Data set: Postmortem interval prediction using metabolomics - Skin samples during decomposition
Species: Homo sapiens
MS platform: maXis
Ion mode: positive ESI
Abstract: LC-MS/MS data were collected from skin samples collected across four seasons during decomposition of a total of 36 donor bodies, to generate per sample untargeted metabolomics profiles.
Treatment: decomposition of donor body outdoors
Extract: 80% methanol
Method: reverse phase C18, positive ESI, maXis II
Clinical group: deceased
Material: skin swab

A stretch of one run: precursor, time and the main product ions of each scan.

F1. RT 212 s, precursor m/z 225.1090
97.0306 [74];
99.0120 [43];
100.0973 [51];
111.0611 [47];
123.0417 [47];
133.0999 [62];
139.0530 [59];
155.1067 [40];
156.0769 [65];
161.0961 [56];
165.1318 [55];
178.1184 [47];
181.1195 [41];
189.0866 [63];
191.1425 [85];
195.0162 [42];
199.1392 [71];
207.1435 [100]

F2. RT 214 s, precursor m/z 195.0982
77.0398 [78];
83.0469 [98];
85.0629 [93];
89.0588 [98];
93.0552 [22];
148.0723 [87];
149.0842 [100];
177.1149 [96]

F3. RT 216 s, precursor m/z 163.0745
105.0340 [100];
107.0542 [13];
138.9933 [14];
147.1132 [5];
163.0775 [64]

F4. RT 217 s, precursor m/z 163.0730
105.0182 [100];
105.0392 [60];
130.9977 [56];
147.0335 [44]

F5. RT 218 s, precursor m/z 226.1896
81.0639 [11];
83.0737 [17];
127.0550 [11];
149.0159 [12];
149.0511 [22];
163.0975 [25];
167.1072 [16];
180.1117 [26];
185.0521 [13];
187.0328 [12];
201.9591 [13];
202.9770 [11];
202.9975 [13];
207.1326 [14];
209.1543 [31];
210.1543 [13];
211.1004 [24];
226.1926 [100]

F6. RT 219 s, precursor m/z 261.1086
84.0834 [4];
108.0229 [7];
114.0707 [2];
119.0845 [2];
135.0850 [7];
152.0820 [5];
171.0299 [4];
177.0555 [5];
181.1131 [5];
191.1386 [2];
217.0620 [3];
223.1133 [6];
225.1482 [6];
243.1105 [5];
243.1836 [4];
244.1497 [5];
251.0809 [5];
261.1103 [100]

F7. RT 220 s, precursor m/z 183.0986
95.0904 [17];
112.0608 [21];
124.0433 [13];
129.9831 [13];
130.0778 [13];
135.0919 [22];
136.1250 [11];
159.9692 [17];
160.9781 [21];
165.0914 [18];
183.1021 [100]

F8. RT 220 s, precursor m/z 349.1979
125.0968 [55];
154.0781 [27];
168.0559 [23];
173.0767 [23];
178.9821 [22];
193.0897 [23];
201.0555 [42];
201.0713 [32];
205.0919 [23];
211.1291 [23];
293.1780 [31];
293.2097 [23];
301.0852 [28];
311.2262 [31];
332.2202 [100];
333.2140 [29];
347.1862 [52];
347.2643 [36]

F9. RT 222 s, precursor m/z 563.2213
249.1092 [39];
250.1149 [5];
337.0438 [8];
337.1022 [100];
337.1537 [5];
338.1049 [24];
339.1094 [4];
365.1400 [3]

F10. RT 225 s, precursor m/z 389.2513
84.0784 [46];
133.0650 [44];
174.0978 [56];
206.1196 [41];
207.1176 [46];
209.1294 [43];
219.0601 [61];
227.2150 [42];
233.0646 [46];
239.1262 [56];
258.1373 [44];
261.1222 [53];
267.1370 [40];
281.0336 [63];
319.1435 [47];
369.0809 [44];
372.2502 [45];
387.2370 [100]

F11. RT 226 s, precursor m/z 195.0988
91.0546 [14];
95.0742 [11];
109.0936 [6];
121.1092 [12];
133.0805 [7];
133.1067 [14];
151.1105 [5];
163.0478 [8];
177.1333 [9];
179.0973 [8];
190.9723 [6];
195.0977 [100]

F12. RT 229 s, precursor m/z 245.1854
88.1149 [18];
97.0612 [21];
100.0771 [27];
109.0686 [23];
109.1019 [22];
111.0834 [22];
139.0611 [21];
156.1060 [16];
169.1000 [16];
189.1105 [16];
198.1930 [35];
200.1450 [43];
200.1685 [38];
203.0362 [18];
226.1854 [100];
227.1370 [21];
227.1812 [23];
229.1226 [22]

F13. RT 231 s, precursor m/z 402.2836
116.0699 [54];
125.0958 [31];
175.0947 [36];
213.1119 [100];
216.0401 [33];
221.1247 [33];
223.1055 [34];
227.1284 [60];
229.1069 [40];
288.1687 [34];
310.1679 [33];
369.1790 [44];
383.2109 [32];
385.2527 [36];
387.1859 [39];
400.2171 [31];
400.2614 [67];
400.3129 [54]

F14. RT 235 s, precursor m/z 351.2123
103.0576 [9];
145.1285 [11];
179.0524 [10];
197.1260 [10];
203.1086 [11];
228.1388 [10];
253.1750 [11];
261.2375 [10];
271.1505 [9];
316.2182 [14];
333.1498 [12];
334.1689 [9];
334.1922 [17];
348.9532 [9];
349.1307 [27];
349.1571 [34];
349.2065 [30];
351.2102 [100]

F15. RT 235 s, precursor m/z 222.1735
84.0765 [86];
93.0740 [54];
104.0568 [24];
105.0291 [49];
109.1017 [52];
132.0842 [60];
143.1455 [100];
154.1185 [50];
165.1287 [23];
167.0970 [49];
173.1086 [54];
176.1410 [89];
183.0927 [21];
185.1402 [65];
193.0741 [57];
196.1650 [68];
204.1396 [37];
217.0647 [56]

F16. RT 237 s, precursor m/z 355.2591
119.0939 [11];
153.1347 [10];
182.1566 [11];
189.1123 [12];
215.1268 [11];
221.1451 [11];
231.2155 [11];
248.1518 [10];
268.1045 [11];
274.2198 [15];
276.2119 [11];
277.2150 [10];
294.2402 [21];
295.2428 [13];
320.2246 [20];
335.1890 [10];
353.2140 [21];
355.2539 [100]

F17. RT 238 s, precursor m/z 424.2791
114.0660 [87];
177.0390 [8];
193.1235 [10];
211.1103 [8];
229.1402 [14];
257.1408 [8];
275.1991 [9];
293.2073 [16];
294.1864 [8];
309.1708 [12];
311.2274 [27];
312.2246 [9];
369.2787 [11];
406.2862 [9];
422.1485 [68];
422.1982 [10];
422.2555 [12];
424.2756 [100]

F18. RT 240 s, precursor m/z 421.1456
86.1073 [12];
114.0678 [23];
139.0564 [10];
161.1138 [12];
163.0681 [13];
167.0697 [10];
229.1438 [19];
261.0978 [12];
262.1221 [13];
280.1201 [12];
291.1775 [11];
367.1772 [13];
367.2507 [11];
402.2937 [11];
404.2496 [18];
419.1006 [12];
419.2353 [30];
421.1461 [100]

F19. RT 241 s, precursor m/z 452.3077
137.0470 [27];
163.0736 [20];
191.1306 [22];
193.1209 [24];
214.2050 [25];
243.1732 [35];
248.0836 [23];
318.1824 [20];
331.2022 [21];
369.2076 [22];
371.2206 [20];
388.2375 [22];
397.2265 [20];
406.3056 [25];
433.2202 [27];
450.2995 [20];
450.3331 [38];
452.3083 [100]

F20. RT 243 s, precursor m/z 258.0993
103.0678 [17];
105.0316 [100];
123.0419 [17];
134.0822 [24];
163.0737 [100];
164.0787 [76];
165.0789 [27];
166.0845 [30];
193.0559 [20];
196.9915 [38];
197.0118 [37];
198.1461 [18];
212.1658 [18];
215.0248 [42];
239.1535 [16];
240.1250 [57];
240.1631 [18];
249.2351 [23]

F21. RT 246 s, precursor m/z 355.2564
95.0556 [15];
129.0547 [14];
164.1375 [15];
198.1403 [30];
206.1123 [15];
225.1751 [15];
236.1499 [18];
239.1400 [28];
260.1850 [17];
263.0712 [14];
294.2368 [24];
311.1991 [16];
321.1514 [17];
339.2480 [15];
349.1027 [14];
353.2280 [99];
353.2788 [14];
355.2617 [100]

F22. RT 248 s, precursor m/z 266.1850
107.0506 [2];
111.0480 [1];
114.0644 [18];
115.0716 [2];
128.0460 [2];
134.1168 [1];
150.1347 [1];
157.0196 [1];
182.1401 [1];
190.1003 [1];
219.1563 [1];
221.1530 [1];
224.1631 [1];
238.1532 [1];
238.1881 [1];
250.1499 [1];
250.1922 [2];
266.1841 [100]

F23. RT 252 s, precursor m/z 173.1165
109.0948 [100];
119.0792 [26];
155.0811 [43];
155.1100 [40];
156.0940 [40]

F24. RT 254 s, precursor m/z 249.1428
93.0705 [13];
104.0525 [13];
105.0431 [4];
167.0680 [9];
171.0807 [11];
178.0894 [8];
189.1183 [16];
191.1580 [8];
193.8161 [16];
211.0635 [8];
215.0249 [10];
230.1864 [8];
231.0864 [16];
231.1440 [10];
232.1473 [11];
245.0652 [6];
247.0536 [14];
249.1405 [100]

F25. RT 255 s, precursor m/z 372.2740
109.0944 [4];
115.0856 [4];
140.1412 [6];
149.0678 [4];
183.0463 [4];
186.1486 [100];
187.1244 [7];
187.1529 [11];
244.1510 [7];
253.1438 [5];
269.0556 [6];
318.2055 [4];
354.2253 [4];
354.3058 [8];
370.2134 [7];
370.2768 [4];
370.3146 [6];
372.2699 [38]

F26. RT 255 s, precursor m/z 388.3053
140.1013 [24];
141.0813 [10];
144.0963 [8];
200.1600 [26];
201.1475 [10];
201.1685 [15];
209.1192 [8];
214.1423 [23];
232.0944 [12];
232.1535 [98];
233.0852 [10];
233.1227 [12];
233.1591 [13];
261.1134 [9];
295.1252 [8];
354.3134 [12];
386.2766 [24];
388.3066 [100]

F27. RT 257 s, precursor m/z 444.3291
100.0761 [55];
130.0512 [39];
132.1015 [69];
133.1019 [28];
148.0570 [30];
214.1422 [29];
233.0819 [50];
234.0795 [36];
240.0941 [27];
252.1534 [31];
272.1929 [30];
277.2082 [100];
314.1970 [76];
426.2959 [27];
426.3217 [33];
442.2706 [55];
442.2899 [57];
442.3498 [36]

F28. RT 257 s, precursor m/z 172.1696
109.1001 [100];
137.0920 [79];
155.1087 [94]

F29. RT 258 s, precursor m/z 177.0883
161.0688 [6];
177.0870 [100]

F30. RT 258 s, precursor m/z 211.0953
83.0362 [7];
99.0841 [7];
105.0345 [33];
107.0454 [7];
109.0308 [7];
110.0793 [8];
112.0337 [10];
123.0415 [11];
133.0552 [8];
149.0550 [100];
150.0587 [7];
157.1016 [9];
166.1323 [7];
175.0909 [8];
175.1078 [9];
183.1535 [7];
193.1168 [14];
197.9993 [7]
